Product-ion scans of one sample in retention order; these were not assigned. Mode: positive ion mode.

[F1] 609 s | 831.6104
+++, > 50 %: m/z 639.3344 309.2746 233.1727 175.1296
++, 10–50 %: m/z 291.2150 829.6513 115.0704 829.5627 640.3363 117.0868 157.1203 262.1895 349.2528 537.2767 407.2893 367.2598 713.3998 611.3416 621.4047 827.6113 425.3123 828.6772

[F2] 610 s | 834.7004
+++, > 50 %: m/z 309.2757 233.1719
++, 10–50 %: m/z 834.6984 175.1288 117.0871 310.2786 537.2687 157.1187 447.2928 115.0702 563.3715 173.1147 425.3058 621.4100 639.3351 351.0679 737.5002 831.6236
+, ≤ 10 %: m/z 832.6017 277.2144 291.2195 271.2560

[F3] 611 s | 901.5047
+++, > 50 %: m/z 901.5023
+, ≤ 10 %: m/z 133.0840 898.6696 899.6042 636.3413 899.6863 310.2935 205.1302 376.9856 899.5274 897.6016 283.2525 233.0381 676.3385 347.2116 473.2491 541.3719 309.2816 379.2083 635.3639 138.0898 167.0995

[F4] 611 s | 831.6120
+++, > 50 %: m/z 175.1305 233.1707
++, 10–50 %: m/z 829.6249 117.0857 831.6178 679.4545 204.1478 309.2766 639.3303 291.2201 515.3702 425.3062 829.5387 407.2983 622.4193 292.2162 215.1648 273.1857 621.4227 795.5593 408.3045 277.2139

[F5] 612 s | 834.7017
+++, > 50 %: m/z 309.2757 175.1298
++, 10–50 %: m/z 834.6955 233.1727 115.0715 310.2762 117.0892 157.1198 447.2927
+, ≤ 10 %: m/z 830.6303 737.4926 563.3818 832.5922 465.3383 831.5938 407.2931 291.2213 505.3345 231.1616 679.4623 349.2637 795.5406

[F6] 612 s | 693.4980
+++, > 50 %: m/z 691.5114
++, 10–50 %: m/z 690.5065 227.1224 325.2692 533.3788 377.3163 691.5837 203.1747 690.4366 173.0960 162.1400 397.2854 262.2490 213.1794 357.2625 89.0541 260.2454 428.3203 369.2484 677.4573 138.0841 165.1607

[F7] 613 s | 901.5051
+++, > 50 %: m/z 901.5025
+, ≤ 10 %: m/z 899.6393 897.6599 845.4421 897.5978 899.7028 309.2744 898.6216 472.3465 635.3358 199.1678 899.5750 471.3171 337.1060 721.9323 564.1711 636.3387 293.2071 658.0889 899.4635 898.7019 178.1263

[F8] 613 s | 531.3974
+++, > 50 %: m/z 275.1591
++, 10–50 %: m/z 531.3987 276.1628 529.3604
+, ≤ 10 %: m/z 175.1140 95.0794 155.1412 261.1584 233.1051 512.4453 97.0646 438.4600 243.2553 109.0573 271.1068 277.1699 165.1249 528.4243 137.0918 183.1373 273.1342 211.1666

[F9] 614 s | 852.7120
+++, > 50 %: m/z 283.2592
++, 10–50 %: m/z 852.7217 284.2663
+, ≤ 10 %: m/z 109.0965 849.5045 695.4442 809.5537 849.6566 311.2920 277.2169 177.1099 849.5982 850.5453 850.4778 117.0879 309.2269 219.0902 251.1765 565.4291 848.6573 621.4216 415.3249

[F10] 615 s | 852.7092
+++, > 50 %: m/z 283.2602
++, 10–50 %: m/z 852.7082 284.2623 271.2578
+, ≤ 10 %: m/z 563.3766 305.2463 849.4816 850.5747 415.3154 233.1714 175.1345 849.5450 285.2668 849.6901 203.0560 309.2791 141.1563 239.1503 703.7450 319.2161 157.1153 315.2828

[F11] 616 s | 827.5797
+++, > 50 %: m/z 175.1290 825.5815 825.0991 509.4003 291.2158 117.0869 233.1716 824.6765
++, 10–50 %: m/z 823.4807 157.1168 87.0398 417.2450 115.0683 319.2063 371.7694 824.5807 158.1198 200.1134 395.2592 203.1239 817.0623 795.5300

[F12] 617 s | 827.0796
+++, > 50 %: m/z 825.5483 824.6032 824.6834 827.0812 233.1729 200.1191 175.1297 115.0721 509.4019 157.1208 517.3852
++, 10–50 %: m/z 273.2033 823.6469 824.5208 325.2760 291.1927 823.4846 229.1429 203.1242 314.7287 823.5916 587.4167

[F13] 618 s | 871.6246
+++, > 50 %: m/z 175.1320 871.6260 233.1748 868.6827
++, 10–50 %: m/z 708.6573 291.2167 117.0879 505.3293 389.2619 869.5719 869.6580 215.1445 621.4087 186.1180 737.5120 273.1885 99.0738 302.1993 447.2924 868.7448 244.1627 563.3647

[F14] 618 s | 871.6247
+++, > 50 %: m/z 871.6256 291.2154 175.1306 117.0864 233.1727 157.1193
++, 10–50 %: m/z 868.6448 679.4681 389.2523 505.3345 465.3534 869.6333 621.4167 563.3764 186.1227 868.7121 270.7034 869.7047 869.1489 215.1415 244.1651 262.1944

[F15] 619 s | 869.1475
+++, > 50 %: m/z 175.1283 233.1740 117.0863
++, 10–50 %: m/z 186.1195 157.1193 869.1566 291.2134 447.2921 865.6895 215.1632 737.5054 328.7511 465.3437 273.1799 389.2465 159.1345 349.2608 866.6811 505.3335 563.3773 302.2049 204.1493

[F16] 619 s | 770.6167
+++, > 50 %: m/z 770.6218
++, 10–50 %: m/z 199.1643 260.2369 261.2167 588.5359
+, ≤ 10 %: m/z 767.5743 117.0853 337.1003 283.2674 570.5093 767.5292 284.2535 293.2103 295.2317 363.0780 357.2616 409.3474 239.1643 163.1446 288.1485 199.1317 628.4365

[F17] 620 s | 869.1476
+++, > 50 %: m/z 233.1721 175.1278
++, 10–50 %: m/z 117.0873 291.2128 244.1637 869.1502 186.1190 407.2980 447.2910 157.1202 270.7074 795.5337 215.1458 867.5963 505.3345 866.6909 349.2592 115.0733 563.3719 679.4630 389.2669 621.4188

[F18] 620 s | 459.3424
+++, > 50 %: m/z 459.3439
++, 10–50 %: m/z 366.4033
+, ≤ 10 %: m/z 212.2411 133.0970 91.0376 217.1891 291.0599

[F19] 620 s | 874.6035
+++, > 50 %: m/z 874.6034 871.1237 871.6231
++, 10–50 %: m/z 175.1282 621.4106 447.2866 244.1652 872.1238 291.2148 117.0875 186.1196 157.1192 872.6193 737.4980 622.4197 679.4641 215.1433 273.1878 563.3757 506.3317 233.1741 505.3354

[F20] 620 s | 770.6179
+++, > 50 %: m/z 770.6212
++, 10–50 %: m/z 260.2423 572.5405 284.2621 199.1719
+, ≤ 10 %: m/z 767.5787 766.5891 278.2459 293.2027 768.5665 244.2129 261.2219 173.1379 588.5272 459.3729 365.1353 109.0975 423.3572 111.0789 105.0294 459.3332 285.2707

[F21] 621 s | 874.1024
+++, > 50 %: m/z 874.1073 871.6276
++, 10–50 %: m/z 871.1259 244.1631 872.1273 215.1435 273.1855 233.1749 795.5438 186.1191 563.3740 621.4169 302.2067 505.3383 175.1289 679.4598 331.2250 737.5028 853.5778 389.2545 117.0869 447.3002

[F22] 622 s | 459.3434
+++, > 50 %: m/z 459.3433
++, 10–50 %: m/z 174.1208
+, ≤ 10 %: m/z 366.4059 252.1835 165.0661 403.3116 148.1218 206.1031 147.1177 337.1596 145.0804 212.2292 206.1562 218.1032 367.4108 405.3997

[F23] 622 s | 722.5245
+++, > 50 %: m/z 283.2608
++, 10–50 %: m/z 720.6315 284.2660 720.5302 117.0873 233.1715 175.1321 563.3732 447.2851
+, ≤ 10 %: m/z 719.4958 291.2096 679.4529 115.0727 411.3585 215.1433 407.2968 389.2487 244.1596 251.1817 487.3329 271.2600 525.3593

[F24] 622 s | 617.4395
+++, > 50 %: m/z 617.4377
++, 10–50 %: m/z 333.1649
+, ≤ 10 %: m/z 615.4205 615.4743 334.1747 317.1739 335.1793 336.1799 311.2947 121.0569 331.1427 183.0977 217.0380 335.2086 224.1364 333.2125 305.1669 135.1143 313.1237 319.1794 249.1412 211.0908

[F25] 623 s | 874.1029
+++, > 50 %: m/z 874.1017 871.6251
++, 10–50 %: m/z 871.1280 872.1191 186.1199 273.1829 215.1419 244.1639 679.4594 233.1735 563.3777 505.3328 621.4196 175.1319 117.0864 302.2062 389.2558
+, ≤ 10 %: m/z 737.4959 795.5516 206.1360 447.2893 157.1170

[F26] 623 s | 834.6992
+++, > 50 %: m/z 309.2758
++, 10–50 %: m/z 834.7072 310.2798
+, ≤ 10 %: m/z 830.5534 831.5724 518.3810 271.2607 831.6277 338.1092 507.3774 831.6878 227.1241 276.1974 765.6393 197.2215 832.6454 337.1074 149.0569 177.1124 338.0826 519.3991 133.0816

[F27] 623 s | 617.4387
+++, > 50 %: m/z 617.4393
++, 10–50 %: m/z 615.4106 333.1627 335.1844 331.1483 334.1665
+, ≤ 10 %: m/z 614.5045 405.3654 111.1109 291.2404 311.2867 296.2347 151.1158 269.1991 614.0833 123.1110 187.1027 209.0791 205.1904 612.7027 133.0821 255.2275

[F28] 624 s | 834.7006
+++, > 50 %: m/z 309.2762
++, 10–50 %: m/z 310.2801 834.7042
+, ≤ 10 %: m/z 831.5447 831.6476 517.3856 133.0820 338.1029 634.5803 217.0513 217.1840 233.1715 89.0553 311.2871 503.3272 520.4018 292.2780 832.5947 354.2560 407.3105 311.2557 783.5627

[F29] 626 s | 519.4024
+++, > 50 %: m/z 235.1297 233.1153
++, 10–50 %: m/z 519.3970 517.3849 237.1287 217.1181
+, ≤ 10 %: m/z 109.0602 221.1144 516.4016 195.1434 159.0699 251.1279 365.2829 282.2815 417.3156 449.3144 157.0947 324.1278 142.0429 236.1370 517.4904 501.3578

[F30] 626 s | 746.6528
+++, > 50 %: m/z 309.2780
++, 10–50 %: m/z 311.2912 310.2807 746.6487
+, ≤ 10 %: m/z 337.1012 291.2221 744.5920 742.5756 743.5979 312.2897 445.2430 284.2668 347.1923 267.2616 726.1741 195.1193 744.5467 283.2637 265.2220 241.2012 260.2414 68.9200

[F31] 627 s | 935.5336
+++, > 50 %: m/z 935.5353
++, 10–50 %: m/z 525.1547 395.0270 413.0339 841.4918 655.2979 469.0967 711.3558
+, ≤ 10 %: m/z 470.0995 581.2188 414.0506 526.1531 307.2656 279.2305 933.7237 795.5162 405.0841 175.1284 933.6765 932.6496 421.3524 932.8497

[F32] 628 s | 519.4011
+++, > 50 %: m/z 235.1301
++, 10–50 %: m/z 236.1334 81.0640
+, ≤ 10 %: m/z 255.2309 85.0598 234.1232 256.2315 353.2521 93.0645 252.1656 452.3776 175.1115

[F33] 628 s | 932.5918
+++, > 50 %: m/z 525.1586 413.0324 395.0220 469.0967
++, 10–50 %: m/z 711.3571 467.0807 393.0091 411.0157 581.2217 655.2938 396.0254 523.1403 712.3616 582.2229 599.2239 169.1222 414.0341 451.0845 656.3047 526.1637 431.0335 663.3342

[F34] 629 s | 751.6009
+++, > 50 %: m/z 751.6066 227.1959
++, 10–50 %: m/z 311.2904 228.1982 749.5215
+, ≤ 10 %: m/z 312.2984 314.2943 411.3490 749.4777 748.5026 151.1478 149.1251 227.2366 309.2812 261.2299 150.0679 561.4073 227.1561 452.3299 495.3672 221.1376 680.5945

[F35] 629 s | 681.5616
+++, > 50 %: m/z 681.5634 365.1331
++, 10–50 %: m/z 337.1019 366.1344 199.1648 338.1076 679.5923 493.3824 365.1759
+, ≤ 10 %: m/z 189.1127 679.5435 383.2427 164.0802 679.5035 399.2360 429.0844 299.2001 227.2017 283.2600 494.3843 285.2776 381.2149

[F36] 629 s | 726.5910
+++, > 50 %: m/z 726.5893
++, 10–50 %: m/z 199.1653 262.2512 554.3650 133.0825
+, ≤ 10 %: m/z 723.5627 724.5951 200.1696 548.4899 284.2600 655.5016 447.2912 467.3148 260.2367 115.0704 181.1151 724.5452 437.2835 661.4813 380.2427 441.3107 437.7766

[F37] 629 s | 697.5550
+++, > 50 %: m/z 697.5564
++, 10–50 %: m/z 695.5309 399.2304 227.1327 309.2739 381.2247 665.4843 695.4455
+, ≤ 10 %: m/z 180.1447 149.0910 125.0913 165.0496 141.0921 387.2565 219.1290 127.0718 495.4044 227.1745 559.5139 213.1076 135.1178 425.3756

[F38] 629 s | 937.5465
+++, > 50 %: m/z 937.5477
++, 10–50 %: m/z 935.5303
+, ≤ 10 %: m/z 395.0233 396.0219 413.0350 470.0993 414.0336 526.1614 767.4125 469.0980 525.1545 397.0234 843.4910 881.4958 935.6695 415.0293 934.6739 471.1010 151.1072 656.2957 351.2847 221.1308

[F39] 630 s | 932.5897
+++, > 50 %: m/z 413.0345 469.0978 525.1590 395.0205
++, 10–50 %: m/z 655.2921 581.2163 414.0400 411.0169 393.0051 467.0799 526.1580 523.1428 711.3620 599.2297 394.0186 841.4946 470.0941 843.5063 468.0832 415.0320 396.0216 113.0573

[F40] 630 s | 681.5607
+++, > 50 %: m/z 681.5579 365.1366
++, 10–50 %: m/z 337.1050 366.1425 199.1666 383.2393 493.3791 679.5613
+, ≤ 10 %: m/z 679.5002 399.2295 678.5917 147.1139 283.2563 267.1251 401.2289 227.1241 338.1097 678.5034 189.1087 284.2662 200.1740 382.2320

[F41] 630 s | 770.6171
+++, > 50 %: m/z 770.6193
++, 10–50 %: m/z 133.0822 199.1655
+, ≤ 10 %: m/z 767.6072 768.5471 291.1828 467.2528 241.1541 590.5657 366.1476 413.2537 155.1721 233.1716 175.1275 248.1113 309.1615 194.9963 253.1956 111.0380 185.1108 270.2437 385.1848

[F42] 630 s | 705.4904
+++, > 50 %: m/z 705.4912
++, 10–50 %: m/z 309.2757 311.2936 365.1367 703.5209 310.2810 703.4909 421.2516
+, ≤ 10 %: m/z 517.3862 312.2878 419.2943 703.6024 207.1292 381.2224 533.3890 702.4925 133.0824 701.4836 397.2928 315.2869 545.4147 261.1051

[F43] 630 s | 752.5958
+++, > 50 %: m/z 227.1961
++, 10–50 %: m/z 750.5884 228.1987 749.5634 337.0941 750.5404 441.3178
+, ≤ 10 %: m/z 133.0945 253.2170 199.1644 749.6544 439.2726 307.1524 313.2559 261.1976 321.2390 611.4240 453.2530 365.1267 217.1181 229.2123 409.3494

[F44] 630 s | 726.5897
+++, > 50 %: m/z 726.5898
++, 10–50 %: m/z 199.1673
+, ≤ 10 %: m/z 227.1244 447.2874 293.2132 438.2878 723.4877 200.1671 285.2802 399.2369 389.2488 723.5286 505.3314 115.0719 335.2270 401.2213 467.3093 563.3748 380.2440 443.3043 183.1207 371.2164

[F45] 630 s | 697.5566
+++, > 50 %: m/z 697.5565
++, 10–50 %: m/z 695.5412 399.2438 495.4132
+, ≤ 10 %: m/z 416.2291 341.2095 189.1084 359.2214 400.2343 193.1238 381.2268 329.1812 665.4865 411.2926 121.1004 694.5268 181.0763 681.6248 150.1292 147.1143 250.2530 678.4716

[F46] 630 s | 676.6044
+++, > 50 %: m/z 283.2593
++, 10–50 %: m/z 365.1328 284.2621 337.1034 673.5022
+, ≤ 10 %: m/z 674.4973 391.2086 145.0990 338.0966 259.1808 361.2342 366.1479 125.0875 365.0808 428.1803 267.1233 421.3669 199.1646 95.0815 674.5754 277.2067 437.2985

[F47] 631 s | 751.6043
+++, > 50 %: m/z 751.6021
++, 10–50 %: m/z 227.1965 309.2741 749.6047
+, ≤ 10 %: m/z 310.2813 311.2930 748.5503 748.6658 749.5154 199.1675 438.7852 315.2900 228.1956 687.4956 337.0949 316.2579 437.2509 726.1333 684.4873 205.1857 351.2104 572.3359

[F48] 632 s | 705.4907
+++, > 50 %: m/z 365.1355 309.2747
++, 10–50 %: m/z 703.5138 311.2870 310.2789 227.2012 703.4814 702.4823 366.1357 312.3011 227.1191 432.3118 701.5334 421.2240 702.5336 331.2014 515.3714 104.9891 667.4985 419.2385 703.4239 226.9536

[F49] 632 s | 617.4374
+++, > 50 %: m/z 617.4327
++, 10–50 %: m/z 333.1717 615.4485 459.3400 255.2257
+, ≤ 10 %: m/z 615.5787 135.1105 259.1679 265.2203 365.1332 421.2570 283.2633 196.1011 471.3481 491.3513 443.4656 424.3181 361.2426 614.4807 160.1211 216.1816 331.1489

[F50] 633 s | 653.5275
+++, > 50 %: m/z 337.1025 653.5287
++, 10–50 %: m/z 338.1068 651.5082
+, ≤ 10 %: m/z 651.4502 345.2372 401.2301 339.1099 411.3762 223.1344 119.0842 135.0595 151.1073 229.1426 397.2192 111.0760 297.2941 361.2344 95.0439 369.3250 217.1183 260.2257

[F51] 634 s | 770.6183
+++, > 50 %: m/z 770.6187
++, 10–50 %: m/z 284.2575 768.6144 767.5876
+, ≤ 10 %: m/z 285.2603 199.1644 283.2558 189.1055 587.4559 395.2465 111.1115 767.4978 766.5736 152.0825 315.2121 175.1302 133.0823 216.0666 217.1863 325.2058 134.0974 768.5265

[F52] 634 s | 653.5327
+++, > 50 %: m/z 337.1009 653.5323
++, 10–50 %: m/z 338.1068 651.5221
+, ≤ 10 %: m/z 361.2375 651.4508 401.2321 411.3573 650.5435 215.1741 267.1515 279.1601 233.0734 589.4117 412.3703 615.5036 261.1053 595.4810 316.2447 650.4968 626.8353 240.2371

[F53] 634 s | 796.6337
+++, > 50 %: m/z 796.6348
++, 10–50 %: m/z 311.2881 793.5901 485.3558 525.3488 794.6054 159.1252 309.2824
+, ≤ 10 %: m/z 175.1359 217.2024 732.5798 173.1281 785.5377 360.2347 280.2544 381.1924 207.1429 483.3552 563.3795 175.0834 209.1498 83.0848

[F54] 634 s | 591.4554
+++, > 50 %: m/z 307.1837
++, 10–50 %: m/z 591.4575 589.4446 308.1851
+, ≤ 10 %: m/z 111.0782 183.0929 307.2415 588.5444 199.1661 109.0617 309.1967 447.3065 351.2240 229.0773 333.2074 305.1711 122.0530 425.1928 330.9786 154.1322 227.1911 153.0512

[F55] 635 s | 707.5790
+++, > 50 %: m/z 707.5746 365.1331
++, 10–50 %: m/z 227.1986 705.5155 366.1492 311.2801 312.2943 705.5704
+, ≤ 10 %: m/z 123.1136 309.2864 354.2045 400.7660 228.1998 199.1684 131.0900 408.2051 395.2813 111.0761 704.5321 177.1240 427.2342 121.0969

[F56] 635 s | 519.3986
+++, > 50 %: m/z 235.1280 519.3975
++, 10–50 %: m/z 236.1317
+, ≤ 10 %: m/z 151.1112 175.0341 99.0389 218.1315 133.0979 260.1739 391.3068 255.2165 81.0640 517.3774 165.0858 207.2075 361.2278 409.2990 291.1913 153.0849

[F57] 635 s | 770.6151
+++, > 50 %: m/z 770.6190
+, ≤ 10 %: m/z 283.2549 284.2589 768.6000 197.1846 767.5953 227.1258 767.5416 768.6829 515.3536 351.3069 256.2552 227.1971 218.0828 181.0830 177.1234 309.2029 279.1208 291.2777 459.3490 489.3279 482.3951

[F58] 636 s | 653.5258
+++, > 50 %: m/z 337.1025
++, 10–50 %: m/z 653.5254 651.5060 338.1022
+, ≤ 10 %: m/z 297.1690 401.2380 317.2069 651.5577 373.2390 411.3570 651.4431 261.1478 650.5564 243.1303 209.1209 318.2090 337.2787 615.4819 217.1415 282.2756 125.0567 589.4211

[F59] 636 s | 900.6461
+++, > 50 %: m/z 175.1302 157.1203 244.1626 117.0863 897.6631
++, 10–50 %: m/z 233.1725 331.2297 273.1837 186.1179 563.3848 215.1433 898.6686 679.4700 505.3318 291.2137 215.1624 407.2962 367.2655 389.2498 898.1624 465.3400 897.7363

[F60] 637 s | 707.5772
+++, > 50 %: m/z 365.1327 707.5775
++, 10–50 %: m/z 705.5272 705.4768 311.2836 704.4984 312.2945 245.1520
+, ≤ 10 %: m/z 366.1375 310.2797 641.4290 115.1192 97.0976 216.1780 367.1393 309.2758 127.0762 181.1195 549.4097 133.0822 704.6222 240.1736

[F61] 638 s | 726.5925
+++, > 50 %: m/z 726.5938
++, 10–50 %: m/z 199.1705
+, ≤ 10 %: m/z 724.5775 723.5699 284.2669 496.3371 97.0983 186.0677 407.3870 519.3922 415.2349 149.1278 285.2727 495.4088 443.2319 384.2205 661.4732 723.5096 117.0862 390.2487 165.0936 657.4572

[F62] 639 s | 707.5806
+++, > 50 %: m/z 707.5822 365.1364
++, 10–50 %: m/z 366.1400 311.2903 705.5162 705.5622 310.2811
+, ≤ 10 %: m/z 337.0971 704.4983 309.2751 366.1061 81.0582 419.2459 411.3598 155.1057 111.0653 576.3919 141.0871 649.4744 195.1208 293.1705 113.0615

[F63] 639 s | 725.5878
+++, > 50 %: m/z 725.5876
++, 10–50 %: m/z 283.2603
+, ≤ 10 %: m/z 284.2630 723.5676 233.1707 199.1629 722.5370 285.2708 722.6288 723.6615 195.1118 540.4450 255.2172 227.1237 720.4867 109.0986 99.0415 657.4460 389.2460 105.0620 117.0872 621.4203

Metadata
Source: Homo sapiens
Acquired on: maXis
Study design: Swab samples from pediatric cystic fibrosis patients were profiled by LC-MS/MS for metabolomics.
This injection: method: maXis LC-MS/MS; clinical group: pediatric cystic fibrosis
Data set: Pediatric CF samples
Tags: Cystic fibrosis, pediatric
